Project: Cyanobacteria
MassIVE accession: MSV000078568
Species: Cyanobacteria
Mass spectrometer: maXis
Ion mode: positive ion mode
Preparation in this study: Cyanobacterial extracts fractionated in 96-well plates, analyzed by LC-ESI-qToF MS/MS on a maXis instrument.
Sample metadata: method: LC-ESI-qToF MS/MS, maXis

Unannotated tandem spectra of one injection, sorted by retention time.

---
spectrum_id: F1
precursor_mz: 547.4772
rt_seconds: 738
mass: [545.366, 544.541, 545.505, 545.537, 226.955, 362.919, 147.041, 224.106, 377.238, 503.488, 135.047, 158.962, 545.464, 433.993]
i: [1000, 803, 674, 497, 318, 220, 216, 216, 208, 205, 201, 201, 193, 186]

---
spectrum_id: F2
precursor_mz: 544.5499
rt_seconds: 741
mass: [544.544, 226.958, 305.176, 296.127, 351.174, 542.497, 401.332, 541.409, 504.386, 229.098, 293.264, 309.142, 540.341, 500.372]
i: [1000, 504, 469, 435, 400, 391, 365, 365, 339, 330, 330, 330, 304, 278]

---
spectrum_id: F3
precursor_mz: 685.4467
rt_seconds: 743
mass: [685.437]
i: [1000]

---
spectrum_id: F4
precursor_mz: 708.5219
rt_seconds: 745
mass: [495.266, 551.326, 663.456, 664.453, 496.269, 439.205, 706.139, 607.392, 705.472, 637.404, 704.727, 642.431, 705.131, 552.331]
i: [1000, 896, 890, 727, 502, 460, 439, 335, 270, 264, 226, 223, 217, 202]

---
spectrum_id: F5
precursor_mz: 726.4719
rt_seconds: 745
mass: [685.436, 686.440, 687.442, 688.445, 726.465]
i: [1000, 407, 103, 24, 18]

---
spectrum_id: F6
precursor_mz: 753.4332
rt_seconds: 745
mass: [685.435, 686.440, 709.383, 226.951, 711.379, 710.387, 683.579, 430.928, 151.081, 735.587, 146.118, 158.963, 753.428, 320.867]
i: [1000, 487, 303, 188, 166, 149, 138, 133, 127, 112, 99, 97, 94, 89]

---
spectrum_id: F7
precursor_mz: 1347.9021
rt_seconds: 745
mass: [685.436, 686.438, 687.441, 1347.883, 226.952, 703.439, 688.447, 726.464, 702.871, 362.920, 1160.426, 651.924, 430.917, 1178.768]
i: [1000, 532, 179, 109, 55, 55, 47, 41, 40, 39, 38, 37, 35, 35]

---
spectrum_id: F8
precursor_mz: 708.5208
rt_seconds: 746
mass: [708.513, 663.453, 495.262, 664.453, 496.269, 705.142, 551.328, 607.390, 706.135, 226.949, 439.200, 637.406, 705.576, 497.272]
i: [1000, 957, 567, 498, 322, 318, 292, 240, 230, 220, 201, 182, 161, 159]

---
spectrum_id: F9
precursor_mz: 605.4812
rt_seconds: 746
mass: [603.412, 603.489, 282.313, 347.243, 587.482, 379.826, 226.945, 263.135, 404.906, 293.206, 458.351, 590.528, 273.182, 349.174]
i: [1000, 555, 496, 471, 471, 420, 395, 395, 370, 361, 361, 361, 353, 328]

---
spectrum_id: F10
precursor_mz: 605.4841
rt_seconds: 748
mass: [603.407, 282.321, 603.500, 520.576, 603.469, 530.806, 251.157, 602.430, 126.903, 173.132, 263.167, 566.916, 293.213, 470.571]
i: [1000, 968, 798, 660, 607, 596, 553, 553, 543, 543, 543, 532, 521, 500]

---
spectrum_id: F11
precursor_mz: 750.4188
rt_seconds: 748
mass: [709.377, 711.378, 712.386, 710.384, 685.434, 686.440, 226.945, 362.922, 146.118, 747.537, 693.349, 495.295, 708.614, 391.284]
i: [1000, 456, 393, 363, 301, 193, 130, 125, 122, 83, 74, 73, 73, 70]

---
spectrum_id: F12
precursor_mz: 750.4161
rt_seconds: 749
mass: [709.378, 710.384, 711.375, 712.383, 685.437, 226.949, 693.346, 362.926, 748.494, 695.362, 437.321, 694.346, 430.908, 333.172]
i: [1000, 717, 527, 238, 167, 141, 115, 63, 60, 57, 52, 46, 44, 43]
